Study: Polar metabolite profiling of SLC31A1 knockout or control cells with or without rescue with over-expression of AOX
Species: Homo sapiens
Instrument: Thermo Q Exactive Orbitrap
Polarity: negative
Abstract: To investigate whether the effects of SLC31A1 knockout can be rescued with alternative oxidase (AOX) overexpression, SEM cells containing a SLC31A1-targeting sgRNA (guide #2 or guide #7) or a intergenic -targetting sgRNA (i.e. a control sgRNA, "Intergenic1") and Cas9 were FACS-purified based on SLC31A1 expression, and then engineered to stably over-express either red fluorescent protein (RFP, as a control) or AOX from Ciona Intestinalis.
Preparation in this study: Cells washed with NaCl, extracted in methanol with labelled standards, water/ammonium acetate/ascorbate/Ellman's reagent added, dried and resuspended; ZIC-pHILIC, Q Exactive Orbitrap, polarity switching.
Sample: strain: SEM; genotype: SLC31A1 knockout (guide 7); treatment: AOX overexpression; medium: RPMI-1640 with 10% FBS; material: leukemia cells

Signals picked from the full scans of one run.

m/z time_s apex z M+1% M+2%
80.012 1080 2.9e6 - - -
771.749 1080 2.3e6 - - -
166.958 1081 1.4e7 - - -
100.986 1081 1.1e7 - - -
204.971 1081 4.2e6 1 4 -
202.953 1081 2.5e6 - - -
80.012 1084 2.5e6 - - -
350.871 1097 4.0e6 - - -
416.843 1097 3.5e6 - - -
456.835 1097 1.8e6 - - -
310.878 1098 5.2e6 1 4 7
244.906 1099 7.5e6 1 3 7
204.914 1102 9.0e6 1 2 7
178.934 1103 5.2e6 1 1 8
138.942 1103 4.3e6 - - -
260.880 1103 3.4e6 - - -
326.852 1103 2.9e6 1 3 13
182.932 1103 2.6e6 - - -
366.845 1103 1.8e6 1 5 15
220.888 1108 5.0e6 - - -
116.960 1109 4.0e6 - - -
94.981 1165 2.5e6 - - -
94.981 1168 2.8e6 - - -
94.981 1184 2.7e6 - - -
94.981 1188 2.7e6 - - -
